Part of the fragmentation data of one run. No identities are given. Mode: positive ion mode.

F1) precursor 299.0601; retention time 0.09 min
[281.1528] 67
[281.1188] 64
[261.2228] 47
[253.1942] 81
[253.1212] 64
[239.1427] 71
[122.0709] 46
[119.8618] 49
[117.0904] 69
[103.0752] 96
[97.1006] 100
[95.0848] 47
[85.1010] 78
[71.0853] 47

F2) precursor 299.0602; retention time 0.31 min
[263.1252] 46
[253.1936] 69
[211.1476] 56
[174.0028] 49
[159.1156] 45
[139.1108] 40
[135.1158] 63
[107.0844] 56
[103.0747] 100
[97.1005] 62
[85.1009] 70
[83.0850] 92
[81.0696] 40
[71.0850] 67

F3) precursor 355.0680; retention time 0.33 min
[355.0688] 71
[304.9968] 5
[303.0193] 42
[286.9881] 28
[285.0085] 62
[268.9776] 33
[114.0723] 7
[91.0569] 100
[73.0463] 5

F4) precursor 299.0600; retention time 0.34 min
[281.1529] 76
[271.1299] 45
[257.1519] 45
[257.1167] 43
[253.1942] 76
[253.1219] 68
[239.1049] 41
[223.1731] 41
[139.1118] 58
[121.0640] 42
[103.0750] 100
[97.1006] 58
[85.1010] 39
[69.0697] 58

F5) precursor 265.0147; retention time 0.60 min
[218.9831] 44
[144.0474] 28
[122.0709] 100

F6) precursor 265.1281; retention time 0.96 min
[265.1309] 56
[247.1186] 18
[167.0923] 100
[139.0975] 6
[123.0788] 4
[122.0709] 19
[99.0436] 5

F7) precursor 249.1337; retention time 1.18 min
[249.1358] 100
[231.1111] 3
[221.1391] 32
[204.1132] 5
[190.0972] 2
[124.0864] 2
[123.0787] 7
[122.0709] 9

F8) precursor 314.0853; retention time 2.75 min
[314.0872] 5
[281.1062] 100
[263.0957] 5
[253.1114] 61
[251.0953] 6
[167.0926] 4
[133.0858] 5
[110.0710] 13

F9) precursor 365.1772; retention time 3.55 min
[365.1766] 100
[347.1662] 42
[347.1241] 3
[333.1435] 4

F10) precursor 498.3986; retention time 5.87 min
[453.3427] 100
[435.3318] 69
[340.2566] 4
[322.2487] 13
[246.1479] 6

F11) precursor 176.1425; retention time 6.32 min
[176.1431] 100
[120.0805] 81

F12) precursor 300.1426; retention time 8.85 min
[282.1516] 42
[282.1142] 100
[272.1691] 73
[268.0959] 46
[258.1520] 31
[254.1602] 47
[213.8139] 33
[212.2202] 35
[171.9560] 30
[168.9643] 29
[159.0781] 36
[113.0886] 29
[111.8503] 28
[107.8498] 29

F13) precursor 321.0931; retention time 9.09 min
[321.0936] 100
[303.1581] 4
[303.1236] 2
[289.0676] 3
[285.1479] 2
[275.1631] 2
[275.1258] 2
[261.1478] 2
[261.1088] 2
[257.1527] 2
[243.1369] 2
[243.1003] 1
[215.1062] 2
[171.0048] 22

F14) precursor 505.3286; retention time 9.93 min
[505.3269] 60
[487.3160] 100
[469.3054] 10
[389.2793] 7

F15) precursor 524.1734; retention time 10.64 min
[506.2192] 60
[480.2863] 44
[371.4126] 44
[354.1311] 39
[237.8034] 41
[228.7376] 39
[225.1130] 41
[193.1505] 35
[193.0490] 100
[125.0591] 40
[108.8536] 35
[89.0592] 38
[70.9265] 36
[67.0377] 40

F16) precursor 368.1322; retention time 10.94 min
[351.1790] 7
[333.1682] 6
[333.1317] 5
[322.1745] 5
[315.1568] 5
[305.1733] 9
[305.1360] 5
[287.1627] 5
[235.0956] 34
[149.0228] 5
[101.0592] 100

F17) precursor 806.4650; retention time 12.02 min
[806.4670] 100
[788.4598] 11
[770.4474] 3
[715.7429] 2
[690.4172] 11
[672.4015] 2
[654.3997] 2
[598.4917] 1
[506.5593] 2
[483.8860] 2
[461.2739] 2
[340.8425] 1
[324.7464] 1
[225.2453] 1

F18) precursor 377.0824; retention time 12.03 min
[377.0858] 100
[359.1800] 2
[345.1712] 5
[331.1920] 2
[317.1396] 2
[313.1809] 2
[303.1578] 3
[299.1656] 2
[287.1273] 5
[285.1497] 2
[261.0358] 3
[245.1161] 3
[193.0495] 3
[149.0236] 4

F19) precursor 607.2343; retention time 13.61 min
[607.2332] 15
[473.1430] 17
[443.1320] 8
[429.1166] 17
[385.0908] 17
[341.0644] 9
[309.1320] 6
[295.1169] 100
[281.1013] 13
[255.0855] 17
[227.0521] 16
[193.0491] 29
[189.0542] 15
[149.0229] 26

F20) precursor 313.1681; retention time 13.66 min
[313.1688] 100
[189.0779] 1

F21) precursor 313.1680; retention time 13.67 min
[313.1689] 100
[189.0780] 1

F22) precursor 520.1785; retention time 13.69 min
[520.1834] 80
[404.1756] 21
[403.1713] 29
[403.1006] 31
[385.0907] 100
[341.0650] 32
[306.1028] 6
[305.0985] 20
[293.1013] 72
[247.0970] 7
[235.0970] 6
[193.0491] 77
[185.0595] 6
[149.0230] 56

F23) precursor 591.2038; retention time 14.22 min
[591.2019] 100
[475.1198] 25
[471.1637] 9
[429.1169] 12
[403.1007] 10
[385.0906] 50
[351.1793] 12
[341.0646] 28
[295.0806] 49
[279.1219] 64
[241.0312] 35
[217.0855] 10
[193.0492] 26
[149.0230] 59

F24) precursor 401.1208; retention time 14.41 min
[284.2573] 100
[149.0222] 5
[115.0862] 9

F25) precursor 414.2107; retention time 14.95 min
[293.1376] 32
[228.1203] 100
[209.1142] 42
[207.0656] 4
[185.1146] 40
[150.0279] 4
[149.0233] 8
[73.0646] 4

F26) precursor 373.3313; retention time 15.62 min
[270.2692] 100
[269.2661] 47
[268.2628] 26

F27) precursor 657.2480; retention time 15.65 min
[657.2450] 100
[542.1729] 6
[541.1676] 40
[404.1759] 4
[403.1715] 40
[403.1323] 13
[376.1458] 3
[375.1401] 39
[306.1018] 2
[305.0983] 27
[305.0626] 8
[277.0673] 19
[193.0482] 2
[149.0232] 4

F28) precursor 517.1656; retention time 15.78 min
[517.1667] 21
[373.0886] 13
[257.0780] 6
[185.0766] 7
[184.0729] 100
[104.1066] 39
[86.0961] 5

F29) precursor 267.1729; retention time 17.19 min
[267.1754] 83
[249.1644] 6
[225.1271] 100
[211.1324] 10
[207.1168] 16
[197.1322] 18
[181.1002] 4
[155.0853] 14

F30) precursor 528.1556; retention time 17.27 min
[490.3546] 4
[260.9547] 4
[202.9115] 100
[184.9454] 5
[133.0861] 5
[117.0909] 5
[113.0594] 5
[89.0595] 5

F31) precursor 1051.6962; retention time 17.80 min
[482.2858] 48
[464.2745] 22
[413.2776] 25
[383.2168] 30
[365.2066] 47
[326.2430] 100
[314.1952] 24
[299.2315] 22
[253.1170] 27
[245.1854] 91
[227.1749] 71
[213.1594] 76
[199.1794] 23
[197.1169] 32

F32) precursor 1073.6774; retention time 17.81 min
[1073.6797] 53
[944.5793] 12
[943.5787] 23
[860.5602] 43
[859.5592] 100
[746.4777] 14
[691.4687] 5
[411.7036] 4

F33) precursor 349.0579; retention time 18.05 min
[349.0583] 100
[313.6757] 3
[236.9330] 3
[226.1135] 3
[193.0493] 2
[151.1114] 2
[112.8895] 2
[100.0119] 2
[98.0909] 4
[87.0807] 2
[71.0853] 2
[57.9901] 2

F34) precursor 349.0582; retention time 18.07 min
[349.0588] 100
[330.8453] 4
[327.0844] 7
[257.1889] 5
[238.2105] 5
[170.2193] 5
[164.9902] 4
[105.1035] 5
[98.0240] 5
[98.0180] 4
[63.9762] 4
[54.0474] 4

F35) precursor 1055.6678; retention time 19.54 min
[1055.6743] 70
[1047.3005] 6
[942.5870] 9
[907.0533] 6
[859.5591] 100
[757.3772] 6
[746.4784] 16
[675.8527] 9
[630.2059] 7
[468.0752] 9
[420.7057] 6
[265.9792] 6
[261.2067] 6
[196.0815] 6

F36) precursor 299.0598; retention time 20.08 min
[292.0086] 34
[281.1888] 55
[279.9355] 29
[210.9825] 29
[164.1284] 30
[146.9834] 28
[142.1132] 30
[121.0638] 31
[117.0537] 100
[102.0068] 31
[73.9720] 27
[59.0234] 29

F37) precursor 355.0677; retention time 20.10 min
[355.0698] 63
[304.9979] 5
[303.0192] 41
[286.9881] 23
[285.0088] 62
[268.9777] 29
[114.0730] 8
[109.0673] 5
[91.0569] 100
[73.0464] 6

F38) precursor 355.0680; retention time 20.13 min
[355.0714] 68
[304.9984] 7
[303.0195] 44
[286.9881] 25
[285.0091] 61
[268.9776] 29
[114.0732] 8
[109.0678] 5
[91.0570] 100
[73.0465] 6

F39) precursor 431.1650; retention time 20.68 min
[431.1666] 100
[399.1411] 1
[383.1633] 22
[353.1527] 15
[351.1369] 22
[151.0740] 1
[121.1000] 1
[109.0999] 1
[98.9838] 2

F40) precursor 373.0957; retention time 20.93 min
[373.0916] 26
[359.9984] 7
[357.0675] 40
[305.0173] 36
[303.0202] 8
[301.0595] 18
[288.9858] 23
[287.0074] 42
[285.0092] 15
[270.9757] 26
[114.0730] 16
[93.0539] 19
[92.0563] 8
[91.0570] 100

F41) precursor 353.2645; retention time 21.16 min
[353.2660] 100
[341.0330] 1
[335.2349] 1
[297.1862] 1
[228.1433] 1
[215.1431] 1
[195.1356] 2
[159.0628] 1
[151.1103] 1
[133.1015] 1
[127.1091] 1
[123.1163] 1
[81.0694] 1
[58.0810] 1

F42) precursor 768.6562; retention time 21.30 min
[768.6578] 63
[377.3245] 7
[376.3194] 100
[126.0544] 15

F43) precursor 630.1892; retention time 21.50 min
[556.0025] 8
[472.5065] 9
[448.3546] 14
[447.3504] 100
[446.3466] 39
[429.3382] 21
[428.3347] 12
[419.3202] 52
[418.3149] 28
[401.3108] 7
[400.3072] 16
[371.0636] 15
[237.1521] 11
[236.1489] 37

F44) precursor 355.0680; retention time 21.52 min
[355.0689] 69
[304.9984] 5
[303.0192] 43
[286.9881] 26
[285.0088] 63
[268.9777] 30
[114.0728] 14
[109.0676] 5
[91.0569] 100
[73.0463] 7

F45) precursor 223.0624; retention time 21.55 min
[223.0655] 100
[217.0651] 12
[214.9868] 4
[207.0303] 7
[203.0491] 7

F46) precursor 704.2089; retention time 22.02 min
[375.0768] 25
[361.0262] 88
[360.0287] 48
[359.0273] 70
[357.0669] 100
[356.0695] 58
[355.0691] 99
[301.0584] 52
[300.0602] 28
[299.0602] 87
[285.0088] 29
[223.0634] 72
[167.0550] 27
[91.0569] 69

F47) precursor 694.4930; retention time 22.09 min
[663.4509] 4
[607.3890] 32
[551.3266] 95
[495.2644] 100
[439.2020] 8

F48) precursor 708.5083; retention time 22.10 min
[663.4529] 4
[607.3894] 33
[581.3655] 9
[551.3266] 100
[495.2643] 98
[455.2241] 11
[454.2217] 10
[439.2025] 8
[329.0840] 4
[328.0803] 8
[327.0770] 5

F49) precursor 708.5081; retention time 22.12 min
[663.4531] 5
[607.3897] 33
[581.3646] 10
[551.3269] 100
[495.2646] 100
[455.2241] 11
[454.2213] 11
[439.2019] 9
[328.0800] 7
[327.0772] 6

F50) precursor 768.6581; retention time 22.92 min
[768.6581] 51
[376.3198] 100
[126.0546] 18

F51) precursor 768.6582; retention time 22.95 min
[768.6606] 71
[376.3203] 100
[358.3108] 5
[126.0548] 20

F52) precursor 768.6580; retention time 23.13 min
[768.6592] 70
[377.3231] 5
[376.3200] 100
[126.0547] 17

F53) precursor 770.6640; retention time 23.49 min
[770.6653] 100
[655.6519] 6
[532.9539] 5
[497.7054] 6
[378.3269] 50
[377.3239] 97
[376.3197] 42
[282.7527] 6
[251.2272] 5
[242.2338] 5
[127.0587] 11
[126.0548] 22
[118.0442] 5
[70.0496] 5

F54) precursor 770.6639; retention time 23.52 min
[770.6689] 100
[728.9681] 6
[719.5762] 5
[601.1663] 6
[565.4904] 5
[550.1888] 6
[466.9008] 5
[378.3262] 50
[377.3238] 98
[376.3210] 39
[334.4142] 5
[234.0127] 6
[126.0546] 26
[97.1002] 8

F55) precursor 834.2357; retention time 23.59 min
[361.0256] 30
[360.0289] 24
[359.0280] 47
[357.0675] 62
[356.0698] 39
[355.0694] 79
[301.0584] 41
[300.0614] 41
[299.0614] 100
[240.0954] 25
[239.0946] 82
[225.0429] 25
[167.0552] 66
[91.0570] 33

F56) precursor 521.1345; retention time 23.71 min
[417.0388] 12
[361.0270] 15
[346.9725] 25
[345.9765] 11
[344.9773] 18
[343.1332] 17
[301.0585] 100
[300.0615] 42
[299.0606] 77
[241.0922] 11
[169.0528] 10
[167.0547] 47
[149.0455] 11
[91.0569] 27

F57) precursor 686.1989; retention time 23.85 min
[431.0853] 14
[361.0252] 100
[360.0277] 51
[359.0272] 87
[357.0669] 30
[356.0690] 15
[355.0686] 25
[299.0609] 20
[241.0909] 17
[240.0950] 14
[239.0943] 43
[225.0423] 27
[167.0549] 38
[91.0569] 43

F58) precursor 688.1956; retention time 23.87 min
[363.0228] 43
[362.0254] 46
[361.0252] 100
[360.0275] 36
[359.0268] 32
[357.0664] 30
[301.0587] 17
[241.0911] 24
[240.0948] 16
[239.0941] 30
[225.0423] 16
[169.0513] 13
[167.0549] 27
[91.0569] 37

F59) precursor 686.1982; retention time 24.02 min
[431.0857] 14
[361.0253] 100
[360.0279] 49
[359.0275] 87
[357.0673] 27
[356.0690] 14
[355.0688] 23
[299.0607] 19
[241.0914] 17
[240.0951] 13
[239.0944] 45
[225.0425] 24
[167.0550] 34
[91.0569] 41

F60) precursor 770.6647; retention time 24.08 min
[770.6652] 100
[748.0174] 4
[697.1590] 4
[665.8494] 4
[611.2964] 6
[519.5021] 5
[456.4616] 5
[428.7528] 4
[378.3268] 38
[377.3232] 89
[376.3199] 46
[364.8742] 4
[349.3286] 6
[126.0542] 17

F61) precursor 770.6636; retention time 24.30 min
[770.6638] 100
[545.8254] 4
[543.6596] 4
[394.7950] 4
[378.3262] 39
[377.3228] 78
[376.3192] 49
[300.7915] 4
[253.2936] 4
[175.0062] 4
[127.0580] 6
[126.0545] 24
[116.8361] 4
[112.1282] 6

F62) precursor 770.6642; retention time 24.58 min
[770.6649] 100
[511.7175] 4
[455.7674] 5
[378.7664] 5
[378.3251] 39
[377.3230] 77
[376.3193] 42
[361.9926] 5
[323.2212] 5
[320.1061] 4
[286.0098] 5
[275.3238] 4
[127.0579] 7
[126.0546] 14

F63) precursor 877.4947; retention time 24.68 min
[877.4936] 100
[737.1601] 6
[690.8173] 6
[517.3954] 6
[456.1387] 7
[440.0424] 6
[415.3464] 7
[404.9870] 9
[399.1799] 9
[357.1477] 8
[160.9627] 6
[95.9684] 6
[89.0596] 12
[87.0439] 9

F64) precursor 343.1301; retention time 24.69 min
[343.1320] 100
[337.8659] 12
[337.3675] 5
[316.8498] 7
[281.1034] 13
[227.0520] 8
[201.9514] 4
[193.0500] 5
[183.1181] 5
[125.0347] 4
[123.8426] 5
[122.0714] 9
[121.0946] 6
[99.1048] 5

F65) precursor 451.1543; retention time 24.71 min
[451.1560] 16
[446.1493] 100
[428.1374] 20
[423.1330] 37
[367.0867] 10
[348.1826] 16
[325.0403] 9
[311.0231] 9
[288.1381] 14
[260.1067] 11
[247.0983] 18
[246.0909] 39
[233.0829] 29
[232.0754] 28

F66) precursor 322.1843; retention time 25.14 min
[293.8988] 25
[280.8682] 5
[275.8876] 39
[270.8832] 18
[253.9033] 9
[252.8719] 100
[249.9098] 19
[228.8368] 5
[226.8930] 33
[222.9427] 12
[221.9141] 21
[209.1644] 11
[195.9911] 5
[157.0491] 17

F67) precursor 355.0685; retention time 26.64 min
[355.0685] 68
[349.0390] 4
[304.9986] 9
[303.0202] 55
[286.9874] 24
[285.0088] 67
[268.9769] 33
[254.7684] 4
[114.0730] 8
[93.0364] 5
[91.0569] 100

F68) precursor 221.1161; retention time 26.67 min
[221.1149] 100
[203.1418] 7
[203.1063] 16
[203.0699] 12
[193.1583] 11
[193.1217] 7
[179.1062] 21
[175.1476] 9
[175.1113] 16
[165.0914] 7
[165.0544] 17
[161.0958] 12
[149.0230] 21
[121.0642] 10

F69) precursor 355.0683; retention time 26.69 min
[355.0693] 60
[305.0005] 6
[303.0193] 57
[286.9882] 22
[285.0089] 65
[268.9776] 33
[114.0736] 7
[91.0569] 100

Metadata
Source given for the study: environmental samples
Instrument: LTQ Orbitrap Elite
Sample: material: bulk seawater dissolved organic matter; extract: solid phase extraction, PPL 200 mg
Title: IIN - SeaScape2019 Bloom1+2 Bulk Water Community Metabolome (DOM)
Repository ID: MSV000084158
